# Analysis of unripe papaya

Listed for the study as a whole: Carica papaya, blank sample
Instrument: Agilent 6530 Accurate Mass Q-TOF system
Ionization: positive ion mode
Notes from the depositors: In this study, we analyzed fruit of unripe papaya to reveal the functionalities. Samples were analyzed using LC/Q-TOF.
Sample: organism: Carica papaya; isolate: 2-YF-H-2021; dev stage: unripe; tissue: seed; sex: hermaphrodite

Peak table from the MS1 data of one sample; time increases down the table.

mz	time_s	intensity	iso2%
275.256	2029	1.8e3	-
293.178	2029	1.2e3	-
477.364	2030	1.3e3	-
172.097	2031	2.0e3	-
240.132	2031	1.4e3	-
450.354	2031	3.6e3	-
484.378	2031	1.3e3	-
452.328	2031	1.6e3	-
117.091	2031	1.4e3	-
226.178	2031	1.3e3	-
628.369	2032	1.3e3	-
544.451	2032	1.3e3	-
205.140	2032	1.3e3	-
452.319	2032	2.0e3	-
457.268	2032	1.5e3	-
427.309	2033	1.6e3	-
441.298	2033	2.6e3	-
438.373	2034	1.3e3	-
259.156	2034	1.3e3	-
407.332	2034	1.2e3	-
228.194	2034	2.8e3	-
199.167	2034	1.2e3	-
628.376	2034	1.2e3	-
448.291	2035	2.2e3	-
405.290	2035	1.9e3	-
139.001	2035	1.6e3	-
427.370	2035	1.2e3	-
425.359	2035	3.2e3	-
273.094	2035	1.8e3	-
529.292	2035	1.2e3	-
441.292	2036	2.3e3	-
129.017	2036	1.9e3	-
259.154	2036	1.8e3	-
185.083	2036	2.4e3	-
330.160	2036	2.6e3	-
361.219	2037	3.6e3	-
442.188	2037	2.2e3	-
628.367	2037	1.5e3	-
171.147	2037	3.0e3	-
59.059	2038	2.5e3	-
427.310	2038	1.2e3	-
441.298	2038	2.8e3	-
290.236	2038	1.7e3	-
427.367	2039	1.3e3	-
449.326	2039	1.3e3	-
193.142	2039	1.2e3	-
457.268	2040	1.2e3	-
391.281	2040	2.7e3	-
290.239	2041	2.4e3	-
452.322	2041	1.8e3	-
117.091	2042	1.3e3	-
468.384	2042	1.3e3	-
320.283	2043	2.9e3	-
230.245	2043	1.5e3	-
244.188	2043	1.2e3	-
350.322	2044	2.0e3	-
264.196	2044	1.3e3	-
205.086	2045	1.7e3	-
288.222	2045	1.9e3	-
281.263	2045	2.4e3	-
363.305	2046	1.8e3	-
421.320	2046	1.6e3	-
226.177	2046	1.2e3	-
305.251	2047	2.6e3	-
200.170	2048	2.2e3	-
293.283	2048	1.6e3	-
421.321	2049	1.9e3	-
306.291	2049	2.0e3	-
457.270	2049	1.3e3	-
289.244	2049	1.3e3	-
193.143	2049	1.2e3	-
358.292	2049	1.8e3	-
297.239	2049	1.3e3	-
544.450	2049	1.2e3	-
117.089	2050	1.4e3	-
425.212	2050	1.2e3	-
205.084	2050	1.8e3	-
449.325	2050	1.5e3	-
434.274	2050	1.5e3	-
477.366	2051	1.2e3	-
205.140	2051	1.2e3	-
544.451	2052	1.2e3	-
304.245	2053	2.7e3	-
240.131	2053	1.2e3	-
172.096	2053	2.1e3	-
293.250	2053	1.3e3	-
270.170	2054	1.2e3	-
117.092	2055	1.5e3	-
421.319	2055	1.8e3	-
434.275	2055	1.4e3	-
304.291	2056	1.4e3	-
424.361	2056	1.2e3	-
207.160	2056	1.2e3	-
369.161	2057	1.4e3	-
427.307	2057	1.2e3	-
449.327	2057	1.3e3	-
440.350	2057	1.2e3	-
477.364	2057	1.5e3	-
193.142	2058	1.3e3	-
424.355	2058	1.2e3	-
